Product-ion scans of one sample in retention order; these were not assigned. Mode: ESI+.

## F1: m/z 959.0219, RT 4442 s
942.1511 | 37 / 941.1813 | 15 / 940.2091 | 3 / 924.1215 | 100 / 906.1149 | 12 / 885.1263 | 3 / 659.7412 | 3

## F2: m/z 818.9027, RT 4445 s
801.9917 | 100 / 801.0187 | 30 / 800.3639 | 3 / 773.0667 | 2 / 590.8372 | 4 / 563.8665 | 2 / 562.7496 | 3 / 534.7079 | 2 / 356.3719 | 4 / 300.2848 | 3 / 184.1258 | 3

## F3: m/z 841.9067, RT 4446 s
824.9584 | 9 / 823.9623 | 100 / 815.1825 | 14 / 786.0266 | 11 / 771.9894 | 9 / 758.0123 | 9 / 743.8994 | 7 / 729.9219 | 8 / 715.9537 | 11 / 701.8962 | 8 / 687.9078 | 11 / 673.8334 | 7 / 659.8237 | 6 / 645.7620 | 7 / 631.8341 | 11 / 617.8214 | 7 / 603.7088 | 8 / 589.7482 | 11 / 575.8585 | 10 / 561.7441 | 7 / 547.7640 | 8 / 533.6516 | 8 / 519.6967 | 6 / 517.6848 | 12 / 516.6863 | 7 / 491.6889 | 6 / 477.4722 | 6 / 435.4602 | 6

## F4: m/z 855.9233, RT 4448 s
838.9259 | 14 / 838.0312 | 100 / 829.1573 | 9 / 800.0210 | 15 / 786.0955 | 11 / 782.0883 | 6 / 772.0137 | 14 / 758.0531 | 13 / 743.9854 | 11 / 729.9702 | 10 / 715.9589 | 13 / 701.8776 | 11 / 687.9104 | 10 / 673.8290 | 10 / 659.9336 | 9 / 645.8411 | 13 / 631.8437 | 11 / 617.8198 | 9 / 603.7700 | 12 / 589.7996 | 11 / 587.7103 | 10 / 575.8204 | 7 / 561.7330 | 11 / 547.7677 | 9 / 533.6964 | 7 / 519.6616 | 7 / 505.6703 | 8 / 491.5182 | 6

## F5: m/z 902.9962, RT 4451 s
886.0754 | 100 / 885.2551 | 34 / 884.4141 | 12 / 868.1548 | 4 / 845.0461 | 4 / 650.8550 | 4 / 631.7574 | 2 / 605.6863 | 3 / 603.6691 | 18 / 601.7476 | 2 / 579.7690 | 3

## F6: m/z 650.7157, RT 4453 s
632.8199 | 6 / 594.7152 | 3 / 370.4567 | 9 / 329.0698 | 6 / 328.4081 | 100 / 300.3714 | 4

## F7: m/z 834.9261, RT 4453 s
668.6993 | 3 / 662.7234 | 7 / 612.8357 | 2 / 612.7977 | 2 / 520.8569 | 2 / 407.3074 | 3 / 367.7332 | 3 / 356.3875 | 9 / 338.3750 | 5 / 268.2990 | 11 / 253.0341 | 3 / 190.0939 | 3 / 184.0725 | 100 / 176.0407 | 3 / 167.0585 | 3 / 146.0664 | 3 / 140.0578 | 3 / 109.1006 | 4 / 100.1286 | 3 / 97.1009 | 3 / 95.0857 | 4 / 94.0477 | 3 / 93.9491 | 3

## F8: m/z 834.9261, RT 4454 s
826.0122 | 4 / 817.9762 | 100 / 816.8237 | 61 / 805.2847 | 5 / 802.9939 | 8 / 799.8322 | 6 / 798.8600 | 7 / 789.2578 | 3 / 776.8341 | 9 / 775.8839 | 4 / 774.9521 | 9 / 758.7102 | 3 / 737.9924 | 5 / 690.9154 | 3 / 680.8943 | 41 / 676.8922 | 4 / 660.4814 | 4 / 638.9829 | 7 / 636.7662 | 5 / 635.7186 | 7 / 603.7970 | 4 / 592.6072 | 4 / 535.6815 | 8 / 505.2227 | 3 / 357.1512 | 9 / 356.3032 | 13 / 355.0759 | 12 / 184.1350 | 5

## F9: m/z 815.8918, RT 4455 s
815.8797 | 42 / 771.8447 | 2 / 477.5203 | 8 / 476.5164 | 6 / 364.3927 | 2 / 184.0726 | 100 / 124.9996 | 3 / 123.1164 | 3 / 109.1009 | 3 / 97.1011 | 2

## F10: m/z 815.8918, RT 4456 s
798.9573 | 12 / 797.9198 | 92 / 789.1270 | 4 / 788.0764 | 11 / 787.1161 | 3 / 786.1516 | 10 / 779.9823 | 10 / 773.9418 | 4 / 771.9961 | 28 / 769.9742 | 5 / 759.7821 | 3 / 757.9873 | 8 / 755.9733 | 8 / 743.9644 | 3 / 741.8767 | 3 / 740.0234 | 3 / 643.7751 | 3 / 630.7860 | 5 / 561.7239 | 6 / 560.7201 | 6 / 548.7480 | 3 / 545.7067 | 3 / 519.7263 | 3 / 518.7550 | 4 / 505.6761 | 4 / 491.7221 | 6 / 184.9107 | 6 / 184.0289 | 100

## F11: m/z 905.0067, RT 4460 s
888.8083 | 3 / 888.0667 | 100 / 887.2139 | 37 / 886.2781 | 5 / 870.1100 | 3 / 845.1985 | 3 / 631.7000 | 3 / 607.7916 | 2 / 606.6935 | 2 / 605.6416 | 14 / 604.8071 | 3 / 603.7310 | 7 / 577.6127 | 6 / 549.7059 | 3

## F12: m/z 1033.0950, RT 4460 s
1031.3837 | 49 / 1015.0099 | 81 / 911.2462 | 54 / 870.0966 | 44 / 768.1927 | 48 / 526.9220 | 48 / 447.3883 | 52 / 443.9743 | 43 / 403.1934 | 43 / 383.2881 | 58 / 266.2689 | 48 / 168.8146 | 58 / 123.1169 | 83 / 115.0753 | 100 / 95.0850 | 70 / 90.0570 | 42

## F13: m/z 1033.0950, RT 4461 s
1016.1426 | 47 / 1015.1849 | 100 / 1005.3948 | 5 / 1001.2123 | 8 / 999.9950 | 34 / 998.2520 | 15 / 997.1869 | 14 / 989.1991 | 5 / 987.7466 | 5 / 986.2329 | 6 / 984.0413 | 15 / 980.0999 | 11 / 977.1733 | 5 / 973.1366 | 11 / 968.2430 | 18 / 962.1652 | 11 / 950.0643 | 5 / 947.0802 | 7 / 944.7568 | 10 / 926.3610 | 7 / 908.2865 | 7 / 902.2910 | 5 / 759.9082 | 5 / 735.4385 | 5 / 732.6804 | 6 / 731.9204 | 16 / 664.6802 | 6 / 649.8396 | 6

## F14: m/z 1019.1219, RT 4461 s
1006.5620 | 49 / 1001.0154 | 100 / 865.2074 | 48 / 853.7325 | 48 / 582.7332 | 53 / 524.6873 | 40 / 397.6958 | 48 / 129.9965 | 49 / 110.8600 | 42 / 109.1011 | 91 / 106.8942 | 52 / 95.0855 | 66

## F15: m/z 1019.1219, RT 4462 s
1002.2069 | 15 / 1001.2454 | 100 / 984.2727 | 5 / 983.2484 | 8 / 963.3540 | 2 / 959.5066 | 2 / 958.6168 | 2 / 774.0082 | 3 / 759.9188 | 2 / 748.0839 | 2 / 745.8993 | 13 / 719.8894 | 24 / 717.8788 | 46 / 709.8939 | 2 / 691.8266 | 5 / 689.8871 | 6 / 635.8511 | 3 / 633.7668 | 5 / 607.7260 | 4 / 605.6539 | 28 / 579.7323 | 4 / 577.6617 | 3 / 551.6248 | 2

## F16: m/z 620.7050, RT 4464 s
620.8995 | 100 / 620.2932 | 16

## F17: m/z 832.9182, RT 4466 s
815.9880 | 100 / 815.0791 | 59 / 801.1183 | 7 / 797.9895 | 3 / 797.0878 | 3 / 787.0820 | 8 / 784.6836 | 2 / 772.7794 | 4 / 691.8472 | 4 / 580.3555 | 2 / 552.6597 | 2 / 548.6414 | 3 / 507.5966 | 3 / 429.1706 | 4 / 357.2649 | 2 / 356.3943 | 14 / 355.1159 | 16 / 267.0444 | 3

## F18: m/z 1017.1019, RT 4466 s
1005.1749 | 51 / 737.7610 | 44 / 711.7039 | 47 / 577.2520 | 43 / 349.7375 | 48 / 303.3599 | 49 / 217.1214 | 100 / 179.8023 | 47 / 168.1523 | 50 / 123.1158 | 57 / 106.9001 | 50

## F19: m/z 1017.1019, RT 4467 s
1000.2914 | 84 / 999.1909 | 100 / 985.2865 | 6 / 983.6669 | 10 / 982.2271 | 28 / 981.2894 | 11 / 973.1587 | 12 / 971.0751 | 7 / 964.3334 | 16 / 959.1361 | 6 / 958.2321 | 7 / 957.3495 | 8 / 941.3088 | 10 / 938.1744 | 6 / 929.1436 | 8 / 809.0695 | 8 / 751.2651 | 6 / 717.9091 | 18 / 715.9417 | 8 / 691.9904 | 9 / 689.8509 | 24 / 688.8344 | 12 / 687.8331 | 6 / 661.8488 | 15 / 660.7737 | 7 / 633.9109 | 6 / 607.0874 | 5 / 603.6920 | 13

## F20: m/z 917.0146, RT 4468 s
900.0966 | 100 / 899.2075 | 44 / 898.4707 | 12 / 883.2147 | 3 / 882.0754 | 15 / 881.3134 | 6 / 864.0767 | 3 / 857.2062 | 6 / 819.1399 | 2 / 818.0989 | 3 / 648.8997 | 2 / 632.8935 | 2 / 631.8037 | 3 / 617.6200 | 2 / 594.7781 | 2 / 342.3961 | 2

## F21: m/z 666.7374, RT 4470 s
666.7453 | 100 / 649.0367 | 2 / 648.0286 | 33

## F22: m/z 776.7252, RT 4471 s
657.2723 | 3 / 634.7006 | 3 / 576.6469 | 3 / 520.5801 | 8 / 492.5488 | 6 / 387.2839 | 3 / 385.2713 | 15 / 313.6932 | 3 / 300.3250 | 22 / 296.3275 | 6 / 282.3128 | 9 / 282.0591 | 2 / 273.1812 | 3 / 272.2947 | 11 / 268.2950 | 4 / 190.9882 | 3 / 185.0762 | 6 / 184.0725 | 100 / 133.0856 | 3 / 100.0785 | 2 / 97.1009 | 4 / 95.0857 | 3

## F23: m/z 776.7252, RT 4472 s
759.8827 | 100 / 758.8552 | 66 / 758.0282 | 14 / 742.8995 | 3 / 741.8954 | 6 / 731.6852 | 4 / 730.9822 | 11 / 720.9034 | 8 / 718.7531 | 4 / 718.0205 | 4 / 716.6655 | 6 / 714.6716 | 3 / 707.0571 | 3 / 702.8982 | 3 / 646.7243 | 3 / 635.3392 | 3 / 591.5625 | 14 / 578.7369 | 3 / 576.7289 | 8 / 534.5454 | 4 / 525.3842 | 3 / 520.7420 | 13 / 392.3466 | 39 / 390.3682 | 9 / 387.3817 | 5 / 385.3613 | 14 / 369.3750 | 84 / 184.0228 | 14

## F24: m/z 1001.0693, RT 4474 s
985.2549 | 2 / 984.1239 | 48 / 983.1675 | 68 / 969.2588 | 3 / 967.3933 | 3 / 966.1830 | 100 / 965.3234 | 17 / 958.2013 | 3 / 955.2972 | 4 / 948.2941 | 6 / 943.0311 | 3 / 941.0867 | 4 / 927.1860 | 15 / 896.2397 | 2 / 888.0710 | 2 / 868.1166 | 4 / 855.3461 | 2 / 830.9849 | 2 / 727.9088 | 2 / 716.0643 | 2 / 700.8501 | 2 / 657.7917 | 2 / 631.5763 | 3 / 623.2384 | 2 / 538.8015 | 6

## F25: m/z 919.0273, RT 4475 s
903.0873 | 7 / 902.1628 | 100 / 901.0869 | 73 / 900.3394 | 7 / 887.1819 | 5 / 884.3021 | 9 / 883.4829 | 11 / 872.8899 | 5 / 859.9556 | 3 / 858.9594 | 6 / 857.8635 | 3 / 821.0452 | 3 / 791.4453 | 4 / 790.1405 | 4 / 772.8757 | 3 / 667.4745 | 6 / 592.8738 | 3 / 591.7095 | 6 / 565.8165 | 9 / 564.7207 | 12 / 563.7756 | 7 / 562.7214 | 8 / 522.6565 | 3 / 491.4953 | 3 / 356.2819 | 6 / 353.3777 | 4 / 337.4178 | 4 / 228.2713 | 4

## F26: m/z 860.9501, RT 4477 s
844.0223 | 100 / 842.9584 | 20 / 800.8505 | 3

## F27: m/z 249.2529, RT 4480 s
132.1378 | 100 / 118.1222 | 36

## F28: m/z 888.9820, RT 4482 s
872.9749 | 3 / 872.0593 | 100 / 871.0461 | 48 / 857.1512 | 2 / 855.0540 | 3 / 853.9761 | 7 / 853.1356 | 2 / 843.0909 | 5 / 830.9624 | 3 / 828.9177 | 6 / 637.6876 | 2 / 633.0570 | 3 / 620.7517 | 4 / 604.8453 | 4 / 590.7266 | 3 / 589.6993 | 6 / 577.7212 | 3 / 576.8027 | 5 / 566.7651 | 4 / 384.2993 | 2 / 356.3698 | 2

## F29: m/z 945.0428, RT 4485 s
928.9750 | 3 / 928.1292 | 100 / 927.2360 | 39 / 926.3198 | 9 / 913.1117 | 3 / 910.0773 | 6 / 909.0121 | 3 / 885.9736 | 3 / 885.0385 | 4 / 676.8667 | 3 / 620.6484 | 2 / 370.4122 | 2 / 211.2410 | 3

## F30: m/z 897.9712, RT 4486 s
881.0215 | 14 / 880.1477 | 100 / 879.4537 | 7 / 871.1990 | 25 / 842.0675 | 11 / 828.1527 | 10 / 814.0898 | 12 / 800.0104 | 13 / 786.1036 | 12 / 771.9225 | 9 / 757.9742 | 10 / 743.9200 | 13 / 729.9083 | 11 / 715.9432 | 10 / 701.9292 | 10 / 687.8726 | 9 / 673.9467 | 13 / 659.9161 | 12 / 645.8060 | 9 / 631.7856 | 10 / 629.8944 | 6 / 617.8760 | 8 / 603.8245 | 9 / 589.8632 | 11 / 575.7310 | 12 / 561.7075 | 7 / 547.8149 | 10 / 519.7077 | 8

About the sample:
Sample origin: Homo sapiens
Instrument: LTQ Orbitrap Velos
Study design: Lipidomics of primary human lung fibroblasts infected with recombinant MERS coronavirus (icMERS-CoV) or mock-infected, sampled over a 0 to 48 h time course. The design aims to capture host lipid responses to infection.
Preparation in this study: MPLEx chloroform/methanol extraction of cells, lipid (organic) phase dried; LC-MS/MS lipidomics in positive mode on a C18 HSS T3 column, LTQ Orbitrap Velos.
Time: 0 h
Treatment: mock infection (control)
Material: primary lung fibroblasts
Method: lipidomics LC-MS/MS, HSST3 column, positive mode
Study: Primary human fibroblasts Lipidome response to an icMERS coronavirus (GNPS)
